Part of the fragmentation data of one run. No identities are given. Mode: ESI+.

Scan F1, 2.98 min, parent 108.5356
msms = [(87.000, 84), (90.947, 100), (96.007, 100), (97.026, 30)]

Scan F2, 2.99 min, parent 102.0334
msms = [(84.958, 41), (88.022, 100), (97.031, 52), (97.048, 36)]

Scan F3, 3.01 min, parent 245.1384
msms = [(87.042, 27), (101.064, 40), (120.078, 24), (125.097, 47), (130.085, 31), (172.096, 100), (183.026, 26), (185.087, 29), (186.111, 47), (186.138, 40), (195.157, 53), (208.976, 27), (212.077, 36), (226.907, 26)]

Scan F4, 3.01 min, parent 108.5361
msms = [(87.002, 58), (96.009, 40), (99.014, 100)]

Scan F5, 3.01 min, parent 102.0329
msms = [(79.017, 46), (88.020, 68), (97.029, 100)]

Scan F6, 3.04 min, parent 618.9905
msms = [(80.947, 69), (188.109, 78), (236.914, 100), (265.950, 71), (282.932, 77), (285.156, 78), (360.806, 71), (371.192, 74), (404.126, 83), (406.171, 75), (487.009, 75), (570.791, 78), (612.642, 78), (618.988, 77)]

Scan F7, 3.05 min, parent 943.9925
msms = [(351.100, 48), (413.265, 30), (542.992, 33), (606.057, 28), (620.209, 31), (688.908, 39), (809.765, 30), (836.628, 39), (840.013, 38), (863.229, 40), (866.533, 32), (896.051, 33), (907.273, 36), (943.989, 100)]

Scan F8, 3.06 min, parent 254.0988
msms = [(87.044, 46), (89.059, 54), (109.065, 46), (109.102, 55), (116.004, 53), (149.128, 51), (165.054, 50), (166.909, 53), (172.096, 100), (194.081, 51), (194.998, 46), (197.122, 46), (235.085, 54), (254.098, 49)]

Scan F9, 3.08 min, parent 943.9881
msms = [(194.887, 55), (285.136, 70), (298.141, 67), (373.087, 54), (374.990, 65), (428.011, 88), (588.017, 54), (672.957, 66), (683.295, 100), (733.784, 54), (761.983, 54), (794.288, 57), (802.923, 62), (842.360, 67)]

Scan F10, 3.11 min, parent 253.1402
msms = [(87.046, 17), (98.101, 11), (117.088, 16), (163.157, 12), (172.096, 28), (173.093, 15), (211.013, 11), (217.065, 18), (219.120, 13), (223.090, 11), (224.110, 16), (236.921, 16), (246.062, 18), (253.140, 100)]

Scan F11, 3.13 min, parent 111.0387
msms = [(79.020, 100), (81.939, 55), (87.007, 41), (88.025, 59), (99.015, 57)]

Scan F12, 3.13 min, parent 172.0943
msms = [(100.072, 36), (113.937, 47), (135.968, 77), (145.063, 39), (148.972, 100), (155.068, 71), (162.004, 56), (169.058, 74)]

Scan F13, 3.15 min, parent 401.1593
msms = [(123.081, 52), (140.048, 53), (160.061, 54), (247.093, 49), (252.073, 53), (271.097, 49), (275.171, 54), (305.039, 58), (307.077, 52), (339.292, 60), (351.148, 65), (383.151, 100), (399.210, 65), (401.165, 86)]

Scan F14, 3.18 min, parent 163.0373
msms = [(102.966, 21), (107.044, 22), (108.052, 16), (119.045, 21), (121.969, 19), (123.052, 31), (135.079, 24), (139.982, 26), (140.062, 26), (144.000, 19), (146.083, 24), (147.050, 37), (153.062, 29), (163.037, 100)]

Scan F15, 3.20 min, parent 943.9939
msms = [(211.097, 35), (233.077, 33), (303.156, 35), (373.706, 40), (485.900, 36), (533.180, 34), (625.051, 35), (662.949, 35), (691.196, 35), (731.079, 41), (756.363, 35), (827.357, 40), (848.001, 38), (943.989, 100)]

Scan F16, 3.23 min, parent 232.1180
msms = [(130.081, 25), (141.187, 52), (149.094, 24), (169.087, 25), (170.075, 47), (172.095, 100), (173.082, 28), (179.004, 22), (191.098, 52), (197.117, 46), (210.762, 21), (213.045, 49), (213.916, 47), (232.120, 32)]

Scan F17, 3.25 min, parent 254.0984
msms = [(98.981, 34), (101.058, 65), (157.023, 27), (172.097, 58), (173.109, 53), (177.099, 67), (194.078, 32), (204.924, 41), (220.071, 59), (225.194, 51), (235.238, 22), (236.939, 46), (254.101, 100)]

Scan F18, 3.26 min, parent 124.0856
msms = [(83.019, 44), (88.023, 50), (91.023, 53), (97.026, 43), (100.031, 93), (112.986, 4), (124.086, 100)]

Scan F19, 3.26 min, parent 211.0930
msms = [(122.066, 57), (130.085, 89), (167.104, 43), (170.939, 42), (170.999, 56), (174.130, 30), (176.932, 68), (189.010, 37), (192.059, 53), (196.130, 69), (197.103, 34), (200.965, 30), (201.862, 31), (211.091, 100)]

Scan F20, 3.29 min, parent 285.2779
msms = [(89.057, 73), (97.105, 100), (111.119, 90), (145.010, 67), (158.123, 63), (174.955, 62), (177.144, 67), (189.128, 74), (227.158, 63), (231.046, 67), (239.154, 63), (251.136, 71), (261.241, 58), (267.133, 65)]

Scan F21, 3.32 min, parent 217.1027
msms = [(105.934, 31), (141.832, 34), (158.081, 41), (175.958, 15), (183.099, 41), (184.071, 15), (199.926, 26), (217.104, 100)]

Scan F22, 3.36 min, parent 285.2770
msms = [(101.060, 26), (109.100, 21), (133.084, 23), (134.099, 22), (144.100, 20), (156.102, 25), (178.913, 24), (181.156, 22), (184.166, 100), (225.030, 26), (239.126, 22), (254.090, 21), (256.040, 25), (285.275, 80)]

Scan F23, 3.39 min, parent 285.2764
msms = [(86.055, 22), (99.113, 19), (123.054, 23), (127.109, 22), (136.116, 22), (166.975, 18), (183.099, 19), (184.172, 16), (201.921, 23), (232.068, 21), (241.153, 22), (252.995, 18), (262.055, 20), (285.273, 100)]

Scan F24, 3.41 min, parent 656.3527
msms = [(209.140, 49), (244.125, 44), (352.181, 43), (403.243, 44), (458.748, 51), (484.279, 43), (503.612, 47), (511.014, 46), (612.652, 45), (613.006, 51), (618.161, 49), (647.828, 53), (651.344, 59), (656.359, 100)]

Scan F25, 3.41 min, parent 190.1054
msms = [(113.096, 29), (129.055, 22), (130.085, 100), (149.937, 25), (149.962, 22), (154.967, 24), (155.103, 22), (160.958, 23), (166.108, 33), (167.958, 20), (171.098, 21), (190.103, 30)]

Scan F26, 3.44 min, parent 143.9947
msms = [(83.086, 77), (84.960, 59), (103.046, 37), (108.915, 45), (121.965, 100), (122.020, 13), (126.995, 46)]

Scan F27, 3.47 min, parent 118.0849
msms = [(96.009, 24), (109.036, 27), (113.960, 12), (118.085, 100)]

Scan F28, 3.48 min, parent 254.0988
msms = [(94.073, 65), (97.996, 50), (98.987, 42), (111.046, 42), (125.107, 48), (129.051, 42), (134.060, 65), (152.971, 46), (171.923, 58), (172.094, 90), (212.987, 39), (235.073, 33), (252.079, 32), (254.098, 100)]

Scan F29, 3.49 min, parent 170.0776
msms = [(87.042, 42), (110.070, 34), (135.079, 34), (170.075, 100)]

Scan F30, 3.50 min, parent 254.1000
msms = [(85.025, 47), (86.060, 67), (93.073, 60), (98.985, 50), (131.084, 45), (134.892, 73), (134.961, 65), (157.117, 63), (172.095, 100), (198.924, 50), (213.009, 65), (225.113, 70), (235.143, 85), (237.159, 66)]

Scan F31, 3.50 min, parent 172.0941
msms = [(101.095, 39), (107.079, 41), (109.976, 29), (113.022, 30), (113.098, 40), (130.051, 51), (131.000, 34), (132.097, 51), (147.948, 37), (148.975, 42), (155.105, 40), (155.145, 41), (162.979, 28), (172.094, 100)]

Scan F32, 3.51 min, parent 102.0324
msms = [(79.017, 42), (88.021, 100), (97.026, 51), (100.006, 51), (100.032, 48)]

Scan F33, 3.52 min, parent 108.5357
msms = [(90.949, 53), (96.009, 83), (98.016, 100), (99.026, 14)]

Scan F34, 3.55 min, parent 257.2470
msms = [(89.057, 48), (101.056, 68), (111.084, 58), (134.969, 100), (151.118, 76), (157.097, 50), (158.078, 58), (163.147, 46), (199.081, 51), (199.946, 48), (201.077, 53), (228.130, 56), (229.071, 57), (257.250, 100)]

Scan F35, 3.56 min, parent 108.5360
msms = [(87.003, 100), (90.947, 51), (96.007, 77), (98.018, 82), (98.045, 42)]

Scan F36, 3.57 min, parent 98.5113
msms = [(79.020, 53), (87.003, 100), (88.025, 44), (88.898, 14), (96.008, 38)]

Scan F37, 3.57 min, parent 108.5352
msms = [(86.502, 51), (87.002, 50), (89.508, 44), (97.514, 100), (98.512, 57), (98.580, 26), (99.839, 10)]

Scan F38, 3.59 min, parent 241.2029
msms = [(115.981, 6), (123.119, 11), (124.119, 11), (135.112, 12), (140.141, 12), (147.113, 3), (175.036, 9), (183.056, 8), (183.148, 11), (223.016, 10), (223.090, 12), (241.202, 100)]

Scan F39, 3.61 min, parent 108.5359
msms = [(86.007, 96), (87.003, 73), (88.021, 94), (91.912, 26), (96.005, 100), (99.012, 87)]

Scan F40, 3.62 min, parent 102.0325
msms = [(79.019, 100), (88.020, 43), (97.028, 52), (100.030, 86)]

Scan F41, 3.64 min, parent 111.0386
msms = [(79.020, 31), (87.002, 100), (88.022, 32), (96.009, 30), (97.031, 27), (99.012, 22), (101.000, 9), (101.082, 15)]

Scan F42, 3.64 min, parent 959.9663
msms = [(98.995, 40), (123.045, 53), (261.100, 43), (314.884, 55), (315.113, 41), (347.203, 48), (369.073, 57), (481.719, 49), (497.023, 47), (551.167, 45), (776.998, 39), (790.310, 64), (791.489, 48), (959.968, 100)]

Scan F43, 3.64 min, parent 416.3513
msms = [(156.077, 12), (165.123, 9), (177.020, 9), (208.982, 11), (254.098, 9), (261.135, 8), (265.147, 9), (287.053, 9), (296.205, 9), (368.207, 8), (404.718, 9), (406.086, 10), (414.195, 8), (416.352, 100)]

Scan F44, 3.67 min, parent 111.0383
msms = [(88.019, 74), (90.947, 49), (91.021, 85), (96.009, 74), (97.029, 100), (100.034, 77)]

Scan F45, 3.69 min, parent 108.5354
msms = [(98.511, 93), (98.580, 14), (108.534, 100)]

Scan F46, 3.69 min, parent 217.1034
msms = [(83.021, 40), (96.089, 37), (125.096, 42), (153.092, 37), (157.087, 51), (170.088, 34), (172.980, 52), (195.938, 45), (198.117, 40), (198.173, 40), (206.046, 40), (217.101, 100)]

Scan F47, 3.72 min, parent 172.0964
msms = [(101.092, 49), (113.094, 89), (116.009, 97), (137.100, 85), (143.973, 83), (153.126, 65), (153.959, 74), (155.103, 74), (161.056, 100)]

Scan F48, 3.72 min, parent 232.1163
msms = [(81.069, 29), (87.041, 34), (136.906, 7), (172.096, 100), (173.116, 21), (174.064, 26), (185.114, 34), (191.935, 13), (213.169, 25), (213.983, 19), (232.117, 22)]

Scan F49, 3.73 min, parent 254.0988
msms = [(82.952, 42), (89.059, 27), (138.030, 29), (163.023, 41), (172.098, 100), (173.098, 31), (176.069, 44), (187.115, 32), (196.096, 29), (218.908, 38), (233.123, 38), (234.979, 45), (237.150, 30), (254.095, 46)]

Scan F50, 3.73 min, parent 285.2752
msms = [(97.105, 75), (103.077, 100), (125.093, 73), (129.103, 68), (171.119, 77), (171.978, 74), (179.179, 97), (217.041, 65), (223.054, 71), (224.098, 90), (242.030, 81), (243.071, 73), (268.107, 87), (280.862, 99)]

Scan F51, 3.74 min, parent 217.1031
msms = [(113.966, 25), (125.096, 18), (153.092, 36), (157.072, 40), (158.078, 31), (162.004, 38), (211.200, 8), (217.106, 100)]

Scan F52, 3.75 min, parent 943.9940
msms = [(136.082, 17), (282.073, 15), (328.158, 15), (376.142, 16), (552.339, 18), (553.905, 14), (652.989, 18), (682.723, 15), (701.151, 17), (755.958, 20), (791.904, 18), (818.295, 15), (918.331, 16), (943.990, 100)]

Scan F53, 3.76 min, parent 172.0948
msms = [(83.082, 51), (97.066, 52), (107.951, 42), (109.098, 40), (114.094, 51), (142.985, 29), (148.976, 100), (155.106, 56), (160.955, 52)]

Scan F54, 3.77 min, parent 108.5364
msms = [(87.005, 76), (88.008, 100), (96.003, 75), (97.007, 38), (99.024, 42)]

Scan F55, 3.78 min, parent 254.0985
msms = [(153.912, 44), (158.904, 60), (172.093, 100), (176.972, 30), (179.107, 58), (210.021, 25), (212.088, 29), (214.961, 52), (219.102, 55), (223.114, 35), (227.124, 33), (234.966, 37), (238.192, 33), (254.100, 92)]

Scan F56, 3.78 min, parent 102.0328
msms = [(79.018, 44), (84.959, 18), (86.060, 19), (88.023, 100), (97.030, 24)]

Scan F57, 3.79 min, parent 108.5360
msms = [(87.004, 79), (88.019, 83), (97.028, 100), (98.011, 96), (98.071, 19), (99.002, 12), (99.093, 16), (105.011, 52)]

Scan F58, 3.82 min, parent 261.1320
msms = [(134.042, 54), (134.999, 34), (143.068, 11), (191.019, 42), (203.032, 61), (204.034, 15), (204.182, 28), (207.144, 19), (216.102, 47), (218.894, 29), (229.137, 41), (243.114, 46), (261.130, 100)]

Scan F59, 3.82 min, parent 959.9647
msms = [(368.211, 26), (423.197, 28), (535.192, 27), (584.095, 28), (619.021, 32), (654.209, 25), (673.148, 24), (702.199, 36), (757.353, 31), (759.028, 33), (794.589, 31), (951.892, 31), (958.005, 28), (959.964, 100)]

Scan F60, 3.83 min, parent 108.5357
msms = [(88.516, 40), (90.945, 15), (96.009, 42), (97.511, 43), (98.511, 100), (98.767, 6)]

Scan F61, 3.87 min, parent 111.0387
msms = [(87.004, 54), (88.021, 62), (96.009, 100), (97.027, 50), (99.013, 50), (99.956, 35), (100.036, 49), (105.019, 48)]

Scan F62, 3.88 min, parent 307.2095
msms = [(93.073, 55), (117.024, 57), (133.100, 50), (151.108, 53), (153.006, 50), (161.135, 58), (162.097, 53), (175.150, 67), (178.160, 49), (204.174, 100), (230.868, 58), (247.183, 83), (256.161, 74), (294.013, 51)]

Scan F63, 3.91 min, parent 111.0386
msms = [(79.020, 38), (87.001, 33), (88.025, 77), (88.108, 7), (97.009, 29), (97.029, 100), (98.854, 22), (99.013, 33), (100.036, 36), (106.038, 39), (109.011, 5)]

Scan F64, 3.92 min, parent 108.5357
msms = [(75.053, 40), (86.007, 91), (87.001, 100), (88.022, 48), (89.023, 58), (96.010, 49), (98.011, 43), (105.013, 51)]

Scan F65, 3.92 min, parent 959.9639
msms = [(202.062, 47), (275.161, 46), (347.084, 46), (347.233, 41), (356.124, 48), (493.134, 40), (517.103, 42), (549.268, 54), (671.024, 41), (713.602, 50), (743.450, 46), (897.742, 53), (904.521, 44), (959.965, 100)]

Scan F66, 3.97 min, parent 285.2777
msms = [(85.097, 80), (123.116, 81), (161.051, 78), (197.094, 80), (210.081, 61), (221.022, 63), (225.964, 71), (240.900, 73), (242.922, 78), (243.226, 95), (249.183, 88), (264.930, 83), (269.127, 64), (269.215, 100)]

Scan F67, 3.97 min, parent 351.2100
msms = [(163.068, 16), (167.088, 17), (183.102, 18), (184.028, 24), (211.221, 18), (241.851, 19), (259.128, 16), (286.178, 22), (295.190, 21), (327.165, 17), (334.287, 19), (335.185, 24), (349.192, 29), (351.210, 100)]

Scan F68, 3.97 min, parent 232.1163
msms = [(87.046, 41), (129.049, 27), (146.046, 23), (172.094, 100), (172.132, 21), (173.080, 34), (185.079, 28), (188.063, 23), (190.064, 41), (197.114, 45), (200.095, 25), (208.930, 26), (211.013, 39), (222.084, 41)]

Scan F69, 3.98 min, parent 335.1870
msms = [(112.990, 90), (120.080, 59), (157.117, 70), (159.120, 58), (177.976, 79), (179.075, 61), (209.064, 80), (217.200, 87), (240.148, 72), (257.156, 100), (272.129, 59), (274.166, 63), (291.940, 65), (316.951, 61)]

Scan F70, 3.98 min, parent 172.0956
msms = [(87.042, 53), (99.082, 24), (109.096, 61), (112.953, 47), (127.114, 63), (141.967, 55), (151.067, 65), (153.126, 54), (162.034, 66), (172.094, 100)]

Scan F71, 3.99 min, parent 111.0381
msms = [(79.004, 67), (82.024, 38), (83.052, 32), (87.003, 22), (87.999, 27), (88.022, 100), (96.011, 49), (97.029, 31), (99.015, 27), (102.036, 13), (106.014, 9), (106.053, 4), (109.036, 23), (111.039, 31)]

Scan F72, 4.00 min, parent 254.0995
msms = [(87.046, 24), (111.052, 23), (152.974, 32), (172.096, 100), (173.098, 27), (183.915, 26), (193.016, 25), (193.179, 37), (212.013, 37), (214.015, 24), (220.033, 49), (234.150, 41), (237.215, 34), (254.100, 44)]

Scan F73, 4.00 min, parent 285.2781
msms = [(83.088, 100), (97.099, 38), (109.063, 39), (121.069, 37), (167.997, 56), (225.108, 48), (232.208, 28), (240.031, 35), (242.006, 45), (256.938, 46), (257.196, 34), (280.832, 28), (283.039, 41), (285.275, 36)]

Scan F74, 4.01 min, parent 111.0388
msms = [(74.975, 47), (87.008, 69), (88.025, 75), (93.115, 36), (97.030, 100), (97.986, 38), (99.006, 55), (100.034, 50), (102.036, 58), (105.011, 45), (111.038, 52)]

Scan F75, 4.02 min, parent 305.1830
msms = [(107.093, 24), (111.126, 21), (115.075, 13), (180.016, 12), (225.060, 21), (244.172, 13), (245.027, 12), (245.150, 100), (246.146, 22), (256.071, 15), (277.097, 14), (285.277, 25), (286.282, 12), (305.184, 15)]

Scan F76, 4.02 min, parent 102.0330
msms = [(79.114, 15), (84.959, 31), (88.022, 100), (97.026, 75)]

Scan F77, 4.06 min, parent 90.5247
msms = [(88.023, 100), (88.127, 18)]

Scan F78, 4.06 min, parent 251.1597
msms = [(80.953, 16), (97.062, 30), (103.957, 16), (105.066, 19), (116.009, 38), (121.095, 34), (151.984, 31), (158.033, 24), (175.113, 34), (209.937, 20), (211.021, 35), (212.082, 21), (248.970, 16), (251.160, 100)]

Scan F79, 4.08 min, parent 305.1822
msms = [(127.078, 30), (151.108, 27), (176.975, 23), (202.057, 26), (213.091, 29), (216.038, 33), (218.232, 27), (229.053, 27), (245.150, 100), (245.983, 29), (246.127, 27), (251.199, 24), (255.093, 25), (305.180, 64)]

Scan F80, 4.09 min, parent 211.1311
msms = [(99.048, 43), (130.090, 53), (151.945, 48), (154.040, 44), (159.115, 37), (162.070, 63), (175.094, 42), (175.141, 39), (187.956, 37), (189.103, 54), (193.123, 41), (195.123, 90), (202.113, 52), (211.133, 100)]

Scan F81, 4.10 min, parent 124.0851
msms = [(90.018, 26), (91.026, 31), (97.101, 20), (99.022, 21), (100.029, 27), (105.005, 22), (106.004, 23), (113.037, 32), (121.042, 31), (124.087, 100)]

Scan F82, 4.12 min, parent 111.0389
msms = [(87.000, 100), (96.009, 90), (99.011, 98), (99.970, 67), (106.030, 73), (109.021, 25)]

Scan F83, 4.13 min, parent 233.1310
msms = [(87.044, 41), (117.082, 63), (171.871, 45), (172.093, 45), (189.092, 49), (189.125, 40), (191.082, 43), (202.076, 58), (204.100, 63), (211.027, 58), (217.065, 41), (217.095, 41), (218.144, 50), (233.130, 100)]

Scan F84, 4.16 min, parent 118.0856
msms = [(108.021, 20), (118.087, 100)]

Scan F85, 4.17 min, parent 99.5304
msms = [(90.525, 53), (99.530, 100)]

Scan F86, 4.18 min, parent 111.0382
msms = [(79.018, 41), (87.005, 88), (88.022, 100), (96.009, 98), (97.028, 74), (97.931, 56), (99.008, 46), (102.034, 33)]

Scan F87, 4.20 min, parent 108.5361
msms = [(96.011, 91), (97.027, 78), (98.014, 87), (98.032, 100), (99.011, 97)]

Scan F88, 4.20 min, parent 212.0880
msms = [(116.011, 42), (120.089, 17), (130.085, 100), (135.112, 24), (135.964, 38), (149.060, 44), (152.971, 35), (165.126, 38), (171.101, 50), (187.995, 44), (195.084, 47), (195.121, 38), (202.973, 43), (212.086, 38)]

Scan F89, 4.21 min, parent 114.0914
msms = [(90.018, 23), (94.044, 18), (96.042, 19), (114.090, 100)]

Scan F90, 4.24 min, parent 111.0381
msms = [(82.015, 41), (87.003, 36), (88.006, 21), (88.024, 100), (88.058, 30), (88.071, 10), (97.026, 32), (99.008, 26), (101.086, 29), (102.032, 38)]

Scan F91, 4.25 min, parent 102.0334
msms = [(79.017, 51), (88.002, 41), (88.022, 100), (88.090, 35), (94.977, 7), (97.028, 65), (99.958, 14)]

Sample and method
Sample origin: Homo sapiens
Mass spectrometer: maXis
Run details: clinical group: healthy; time: week 0; method: C18 positive ESI, maXis Q-TOF; material: skin swab, Arm; treatment: personal products before study
Data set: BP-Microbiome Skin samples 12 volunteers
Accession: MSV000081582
